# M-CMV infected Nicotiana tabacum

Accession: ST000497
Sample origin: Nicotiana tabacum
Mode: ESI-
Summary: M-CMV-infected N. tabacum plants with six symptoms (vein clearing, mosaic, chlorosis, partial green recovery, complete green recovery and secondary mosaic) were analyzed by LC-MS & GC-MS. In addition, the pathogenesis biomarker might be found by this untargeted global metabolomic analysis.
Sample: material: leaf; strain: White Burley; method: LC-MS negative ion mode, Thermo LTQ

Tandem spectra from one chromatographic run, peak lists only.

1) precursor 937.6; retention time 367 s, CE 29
> [540.4, 9]
> [555.3, 100]
> [627.3, 4]
> [628.4, 2]
> [907.6, 84]
> [908.6, 16]

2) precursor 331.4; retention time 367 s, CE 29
> [313.2, 100]
> [314.2, 25]
> [331.2, 26]

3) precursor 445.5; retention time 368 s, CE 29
> [177.0, 3]
> [190.9, 12]
> [295.3, 5]
> [313.3, 100]
> [314.3, 21]
> [331.3, 20]
> [332.4, 5]
> [415.4, 39]
> [416.3, 13]
> [427.5, 14]
> [428.5, 5]

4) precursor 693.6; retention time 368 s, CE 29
> [277.3, 67]
> [278.7, 22]
> [279.4, 54]
> [280.4, 9]
> [413.3, 92]
> [414.5, 17]
> [415.3, 100]
> [416.4, 15]
> [431.3, 43]
> [432.5, 9]
> [433.3, 46]
> [434.4, 6]

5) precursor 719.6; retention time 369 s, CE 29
> [255.2, 6]
> [391.2, 2]
> [483.4, 100]
> [484.4, 12]
> [627.8, 25]
> [628.7, 18]
> [629.7, 6]
> [701.8, 3]

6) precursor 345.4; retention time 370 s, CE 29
> [313.2, 100]
> [314.3, 23]
> [331.3, 30]
> [332.3, 8]

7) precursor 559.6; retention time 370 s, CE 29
> [427.5, 100]
> [428.5, 32]

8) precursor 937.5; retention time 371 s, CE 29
> [540.3, 9]
> [555.3, 91]
> [627.4, 6]
> [628.4, 2]
> [907.6, 100]
> [908.7, 4]

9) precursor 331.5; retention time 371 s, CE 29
> [313.3, 100]
> [314.3, 23]
> [331.4, 26]

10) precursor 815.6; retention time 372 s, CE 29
> [537.3, 100]
> [538.4, 24]
> [555.4, 3]
> [559.3, 75]
> [560.3, 22]
> [577.4, 2]

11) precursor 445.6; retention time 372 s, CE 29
> [191.0, 13]
> [295.3, 5]
> [313.3, 100]
> [314.3, 21]
> [331.2, 18]
> [332.3, 5]
> [415.3, 40]
> [416.3, 13]
> [427.5, 14]
> [428.5, 5]

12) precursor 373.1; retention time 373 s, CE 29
> [331.4, 4]
> [341.3, 100]
> [342.3, 19]
> [354.4, 3]
> [355.3, 9]
> [356.1, 5]
> [359.4, 26]
> [360.3, 5]

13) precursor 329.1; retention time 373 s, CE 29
> [199.3, 3]
> [255.3, 40]
> [286.1, 3]
> [293.2, 5]
> [296.4, 3]
> [297.3, 9]
> [310.1, 11]
> [311.3, 100]
> [312.3, 15]
> [329.3, 8]

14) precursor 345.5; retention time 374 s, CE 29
> [313.2, 100]
> [314.2, 23]
> [331.3, 29]
> [332.3, 8]

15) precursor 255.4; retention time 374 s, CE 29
> [195.2, 1]
> [237.2, 9]
> [238.0, 2]
> [255.0, 100]

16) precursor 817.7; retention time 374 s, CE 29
> [536.7, 3]
> [537.4, 86]
> [538.4, 68]
> [539.3, 21]
> [540.3, 3]
> [555.5, 3]
> [559.3, 100]
> [560.3, 79]
> [561.3, 38]
> [562.3, 7]
> [815.6, 12]

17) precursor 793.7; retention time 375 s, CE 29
> [225.0, 5]
> [537.3, 100]
> [538.3, 22]
> [701.1, 4]
> [701.8, 6]
> [702.8, 3]

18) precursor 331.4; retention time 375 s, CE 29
> [313.2, 100]
> [314.3, 25]
> [331.2, 26]

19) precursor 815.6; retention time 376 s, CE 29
> [537.3, 73]
> [538.4, 16]
> [559.3, 100]
> [560.4, 23]
> [577.4, 2]

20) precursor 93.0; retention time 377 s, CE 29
> [60.1, 1]
> [90.0, 1]
> [92.8, 100]

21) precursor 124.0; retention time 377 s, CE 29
> [59.0, 3]
> [59.9, 7]
> [61.8, 74]
> [79.0, 5]
> [79.7, 37]
> [80.9, 4]
> [90.7, 18]
> [91.8, 6]
> [97.0, 3]
> [103.9, 5]
> [104.8, 8]
> [107.9, 2]
> [123.9, 100]

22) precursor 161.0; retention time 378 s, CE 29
> [58.9, 11]
> [70.8, 9]
> [72.8, 25]
> [82.6, 11]
> [84.8, 14]
> [86.8, 5]
> [88.8, 18]
> [96.8, 17]
> [98.8, 6]
> [100.8, 40]
> [102.8, 3]
> [112.9, 32]
> [114.8, 14]
> [116.0, 12]
> [116.8, 100]
> [118.0, 3]
> [124.9, 4]
> [129.7, 16]
> [131.0, 59]
> [132.8, 53]
> [142.9, 18]
> [160.9, 30]

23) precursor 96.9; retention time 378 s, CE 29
> [52.7, 3]
> [96.7, 100]

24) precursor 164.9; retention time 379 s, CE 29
> [60.7, 7]
> [73.8, 27]
> [74.8, 26]
> [75.9, 9]
> [86.9, 11]
> [93.0, 20]
> [100.7, 23]
> [101.9, 32]
> [102.7, 11]
> [117.9, 9]
> [118.8, 9]
> [120.8, 93]
> [121.9, 8]
> [131.9, 13]
> [132.8, 39]
> [133.8, 8]
> [136.0, 45]
> [136.8, 100]
> [147.0, 82]
> [148.9, 93]
> [149.9, 12]
> [165.0, 36]

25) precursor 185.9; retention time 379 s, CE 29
> [87.9, 6]
> [90.9, 16]
> [91.8, 23]
> [93.0, 16]
> [115.9, 13]
> [116.9, 9]
> [120.9, 9]
> [122.0, 12]
> [122.9, 15]
> [123.9, 22]
> [124.9, 18]
> [135.9, 7]
> [139.7, 6]
> [140.9, 16]
> [141.9, 10]
> [145.8, 9]
> [147.0, 45]
> [147.8, 34]
> [155.0, 13]
> [165.9, 32]
> [166.9, 100]
> [167.9, 45]

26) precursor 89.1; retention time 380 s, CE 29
> [87.7, 16]
> [88.8, 100]

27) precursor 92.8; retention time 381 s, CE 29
> [74.0, 1]
> [92.7, 100]

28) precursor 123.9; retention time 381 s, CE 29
> [59.6, 4]
> [61.6, 100]
> [77.9, 3]
> [79.6, 90]
> [90.9, 4]
> [104.0, 7]
> [104.9, 11]
> [105.9, 3]
> [123.8, 81]

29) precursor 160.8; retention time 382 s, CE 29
> [58.6, 7]
> [70.4, 3]
> [72.8, 26]
> [82.8, 9]
> [84.9, 8]
> [86.9, 7]
> [88.8, 18]
> [96.9, 12]
> [98.9, 3]
> [100.7, 23]
> [102.8, 4]
> [112.8, 21]
> [114.8, 7]
> [116.8, 100]
> [124.8, 5]
> [129.9, 14]
> [130.9, 52]
> [132.4, 6]
> [133.0, 42]
> [141.7, 5]
> [142.9, 16]
> [160.9, 20]

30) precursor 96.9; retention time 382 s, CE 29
> [52.7, 3]
> [96.7, 100]

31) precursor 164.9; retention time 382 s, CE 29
> [59.8, 8]
> [73.8, 27]
> [74.7, 34]
> [75.7, 8]
> [83.8, 7]
> [92.8, 14]
> [100.8, 21]
> [101.9, 39]
> [102.8, 18]
> [105.9, 7]
> [117.7, 8]
> [118.8, 7]
> [120.9, 37]
> [131.8, 19]
> [132.8, 28]
> [136.0, 39]
> [136.8, 100]
> [147.1, 68]
> [148.0, 8]
> [148.8, 58]
> [149.9, 9]
> [164.9, 27]

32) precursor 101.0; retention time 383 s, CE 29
> [56.8, 1]
> [72.8, 1]
> [81.9, 1]
> [82.9, 1]
> [100.8, 100]

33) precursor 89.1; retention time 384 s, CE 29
> [87.8, 14]
> [88.8, 100]

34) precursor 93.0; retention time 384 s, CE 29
> [60.0, 1]
> [61.0, 1]
> [92.7, 100]

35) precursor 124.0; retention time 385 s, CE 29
> [59.8, 5]
> [61.8, 100]
> [79.5, 75]
> [90.8, 4]
> [91.9, 6]
> [92.8, 3]
> [103.9, 9]
> [104.8, 19]
> [105.9, 3]
> [123.8, 46]

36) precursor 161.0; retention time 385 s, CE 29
> [58.8, 14]
> [70.8, 5]
> [72.9, 29]
> [82.7, 15]
> [84.7, 7]
> [86.8, 6]
> [88.7, 17]
> [96.8, 9]
> [98.9, 8]
> [100.3, 8]
> [100.9, 35]
> [102.7, 6]
> [112.8, 28]
> [114.9, 10]
> [116.7, 100]
> [124.9, 3]
> [129.0, 3]
> [130.0, 13]
> [130.8, 69]
> [132.7, 76]
> [142.8, 14]
> [161.0, 21]

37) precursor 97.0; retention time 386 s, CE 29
> [52.7, 3]
> [96.9, 100]

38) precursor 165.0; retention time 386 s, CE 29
> [59.8, 7]
> [73.8, 23]
> [74.7, 22]
> [75.9, 7]
> [84.9, 7]
> [86.8, 7]
> [92.8, 8]
> [101.6, 53]
> [102.9, 12]
> [118.0, 7]
> [118.8, 8]
> [121.0, 26]
> [131.8, 16]
> [132.8, 26]
> [135.8, 18]
> [136.9, 100]
> [145.9, 7]
> [146.9, 39]
> [147.8, 8]
> [148.9, 51]
> [150.0, 6]
> [164.9, 26]

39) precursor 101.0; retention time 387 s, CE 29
> [54.9, 1]
> [81.9, 2]
> [100.7, 100]

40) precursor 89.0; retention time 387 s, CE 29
> [58.9, 1]
> [88.7, 100]

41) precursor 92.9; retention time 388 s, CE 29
> [89.9, 1]
> [92.8, 100]

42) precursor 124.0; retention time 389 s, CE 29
> [59.8, 5]
> [61.8, 100]
> [79.6, 84]
> [91.7, 9]
> [92.7, 4]
> [104.0, 13]
> [104.9, 20]
> [106.0, 5]
> [123.9, 46]

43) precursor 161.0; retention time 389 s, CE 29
> [58.7, 14]
> [70.8, 4]
> [72.8, 27]
> [82.8, 12]
> [84.9, 4]
> [86.3, 3]
> [87.0, 3]
> [88.8, 15]
> [96.9, 12]
> [98.7, 7]
> [100.8, 85]
> [112.9, 20]
> [114.8, 12]
> [116.7, 100]
> [128.9, 6]
> [130.2, 14]
> [131.0, 68]
> [132.2, 5]
> [132.9, 51]
> [141.0, 3]
> [142.7, 17]
> [160.9, 20]

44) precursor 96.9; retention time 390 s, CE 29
> [52.8, 2]
> [96.6, 100]

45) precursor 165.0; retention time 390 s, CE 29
> [59.6, 6]
> [60.8, 7]
> [73.7, 20]
> [74.9, 22]
> [75.8, 9]
> [91.9, 6]
> [92.7, 13]
> [101.0, 21]
> [101.8, 100]
> [102.9, 27]
> [106.0, 7]
> [117.9, 7]
> [120.9, 27]
> [131.8, 16]
> [133.0, 24]
> [135.9, 27]
> [136.9, 89]
> [145.8, 9]
> [146.8, 35]
> [148.9, 40]
> [149.9, 8]
> [165.1, 30]

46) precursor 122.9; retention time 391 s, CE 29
> [58.8, 2]
> [59.8, 2]
> [77.8, 4]
> [79.9, 3]
> [94.0, 1]
> [103.6, 3]
> [104.8, 4]
> [122.7, 100]

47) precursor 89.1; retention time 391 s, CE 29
> [87.7, 9]
> [88.7, 100]

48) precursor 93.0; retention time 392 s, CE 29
> [71.9, 1]
> [73.8, 1]
> [92.8, 100]

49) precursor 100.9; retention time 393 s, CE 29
> [81.8, 3]
> [100.9, 100]

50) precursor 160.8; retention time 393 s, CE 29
> [58.8, 15]
> [70.7, 3]
> [72.8, 29]
> [82.8, 9]
> [84.9, 5]
> [86.8, 5]
> [88.7, 16]
> [96.8, 9]
> [98.9, 12]
> [100.9, 74]
> [102.9, 5]
> [112.7, 13]
> [114.9, 10]
> [116.7, 100]
> [117.8, 3]
> [120.9, 3]
> [128.8, 5]
> [129.8, 5]
> [130.8, 57]
> [132.7, 55]
> [143.0, 19]
> [160.9, 23]

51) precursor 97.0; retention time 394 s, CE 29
> [52.7, 2]
> [96.7, 100]

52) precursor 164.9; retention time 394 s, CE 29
> [59.7, 7]
> [60.6, 5]
> [73.6, 22]
> [74.8, 16]
> [75.9, 7]
> [86.9, 4]
> [92.9, 4]
> [100.8, 10]
> [101.9, 100]
> [102.7, 20]
> [118.0, 5]
> [119.1, 8]
> [120.8, 17]
> [131.9, 9]
> [132.9, 17]
> [134.0, 5]
> [136.0, 20]
> [136.9, 62]
> [145.9, 4]
> [146.9, 16]
> [148.8, 33]
> [164.9, 17]

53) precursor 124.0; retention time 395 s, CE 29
> [61.7, 100]
> [79.1, 20]
> [79.8, 51]
> [91.8, 4]
> [92.9, 3]
> [103.7, 6]
> [104.9, 18]
> [105.8, 3]
> [123.8, 32]

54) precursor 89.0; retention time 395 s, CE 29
> [87.9, 12]
> [88.8, 100]

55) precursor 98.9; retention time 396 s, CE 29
> [54.7, 3]
> [98.7, 100]

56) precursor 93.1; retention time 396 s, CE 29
> [91.8, 11]
> [92.9, 100]

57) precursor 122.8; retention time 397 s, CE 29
> [58.9, 2]
> [59.8, 4]
> [77.8, 5]
> [93.9, 1]
> [103.8, 3]
> [104.8, 4]
> [122.8, 100]

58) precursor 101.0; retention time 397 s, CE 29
> [81.7, 3]
> [82.9, 1]
> [100.8, 100]

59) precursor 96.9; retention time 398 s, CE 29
> [52.7, 2]
> [96.7, 100]

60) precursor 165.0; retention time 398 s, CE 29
> [59.8, 11]
> [73.9, 20]
> [74.9, 13]
> [75.8, 7]
> [84.9, 7]
> [92.9, 12]
> [101.0, 16]
> [101.9, 100]
> [102.8, 22]
> [118.0, 7]
> [119.8, 8]
> [120.9, 25]
> [131.9, 8]
> [133.0, 17]
> [133.9, 9]
> [135.9, 21]
> [136.9, 72]
> [146.8, 21]
> [148.2, 7]
> [148.9, 39]
> [150.0, 7]
> [164.9, 23]
